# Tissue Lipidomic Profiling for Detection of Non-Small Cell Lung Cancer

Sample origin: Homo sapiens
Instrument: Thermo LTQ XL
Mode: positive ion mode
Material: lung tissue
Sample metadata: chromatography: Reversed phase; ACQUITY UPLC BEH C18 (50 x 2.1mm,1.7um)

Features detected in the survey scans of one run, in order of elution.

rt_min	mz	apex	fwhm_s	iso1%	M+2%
8.60	197.1488	7.7e5	16	-	-
8.62	773.5855	2.4e6	30	-	-
8.62	728.6019	2.2e6	27	-	-
8.64	663.4536	9.4e6	40	-	-
8.64	680.4779	3.2e6	33	-	-
8.64	684.5537	1.2e6	22	-	-
8.64	383.3305	1.2e6	86	-	-
8.66	102.0917	3.0e6	37	-	-
8.66	835.6053	2.5e6	32	-	-
8.66	779.5709	1.3e6	17	-	-
8.68	772.5831	5.0e6	37	-	-
8.68	787.5270	2.8e6	10	-	-
8.68	610.1823	8.4e5	25	-	-
8.70	820.6211	8.1e6	48	54	-
8.70	664.4558	4.9e6	33	-	-
8.70	761.1608	9.9e5	19	-	-
8.74	589.5666	3.5e6	20	43	-
8.74	706.5932	2.1e6	44	-	-
8.74	762.5318	1.3e6	15	-	-
8.74	518.4933	1.2e6	16	-	-
8.75	735.5038	1.5e6	40	-	-
8.75	790.4827	1.4e6	16	-	-
8.77	568.5658	6.5e6	9	43	-
8.77	824.6465	2.2e6	24	-	-
8.79	825.6186	1.8e6	29	-	-
8.79	228.1957	8.0e5	6	-	-
8.79	740.5190	7.9e5	10	-	-
8.81	121.1225	1.1e7	28	-	-
8.81	369.3514	1.0e6	36	-	-
8.83	760.6570	2.5e6	63	-	-
8.85	692.5217	9.8e6	17	45	10
8.85	534.5240	4.3e6	19	-	-
8.87	844.6511	1.1e6	27	-	-
8.87	688.5269	9.8e5	19	-	-
8.87	452.3216	9.3e5	32	-	-
8.87	863.6334	8.8e5	19	-	-
8.91	577.5183	7.0e6	47	-	-
8.91	552.5350	5.8e6	19	49	-
8.91	584.5610	1.4e6	9	-	-
8.91	184.0685	9.1e5	12	-	-
8.91	632.5679	8.9e5	12	-	-
8.92	535.5278	2.2e6	18	-	-
8.92	888.6461	9.7e5	9	-	-
8.92	114.0663	8.5e5	9	-	-
8.92	144.1017	7.6e5	13	-	-
8.94	688.2001	1.3e6	13	-	-
8.96	121.1224	9.2e6	5	-	-
9.00	627.5342	7.3e6	26	50	-
9.00	796.5757	1.7e6	20	-	-
9.00	738.6243	1.0e6	33	-	-
9.02	687.1999	2.9e6	11	-	-
9.02	578.5221	2.7e6	36	-	-
9.02	721.5494	2.5e6	28	-	-
9.04	638.5714	8.7e5	20	-	-
9.04	192.1354	7.7e5	22	-	-
9.08	746.6257	4.0e6	10	34	-
9.08	226.1200	1.2e6	16	-	-
9.09	845.6724	1.2e6	9	-	-
9.09	629.5424	1.1e6	23	-	-
9.09	905.5916	8.1e5	10	-	-
9.11	795.5716	6.9e6	19	-	-
9.11	546.5242	1.0e6	67	-	-
9.13	785.6511	5.2e6	22	47	-
9.13	835.6671	5.2e6	19	51	19
9.13	197.6369	1.1e6	72	-	-
9.15	296.2582	1.0e6	69	-	-
9.15	708.6126	8.6e5	17	-	-
9.15	841.6422	8.3e5	15	-	-
9.15	718.5071	8.0e5	9	-	-
9.17	793.5670	1.1e7	67	-	-
9.17	790.4825	1.7e6	34	-	-
9.17	518.4932	9.8e5	41	-	-
9.19	777.6088	3.3e6	19	-	-
9.19	114.0663	7.8e5	19	-	-
9.24	813.5494	9.4e5	10	-	-
9.24	850.6323	8.9e5	8	-	-
9.24	847.6390	8.6e5	9	-	-
9.26	121.1224	9.0e6	6	-	-
9.26	824.6122	7.4e6	25	52	-
9.26	914.6608	1.2e6	19	-	-
9.28	797.6531	1.1e7	16	57	-
9.28	802.5730	8.8e5	6	-	-
9.30	720.6564	2.6e6	19	-	-
9.30	715.5458	1.6e6	14	-	-
9.30	720.6437	1.4e6	19	-	-
9.30	643.5290	1.3e6	8	-	-
9.34	799.6599	1.8e6	19	-	-
9.36	804.6646	2.9e6	30	43	-
9.38	603.5338	8.4e6	45	-	-
9.38	777.6445	3.8e6	17	62	-
9.38	714.5419	3.2e6	15	-	-
9.38	512.3132	1.4e6	15	-	-
9.38	744.6230	1.2e6	14	-	-
9.38	180.1447	1.2e6	30	-	-
9.41	804.5732	4.4e6	35	-	-
9.41	747.5358	9.1e5	9	-	-
9.43	803.6617	5.4e6	30	-	-
9.45	530.3238	2.0e6	17	-	-
9.45	389.3044	9.3e5	11	-	-
9.45	746.0488	8.7e5	15	-	-
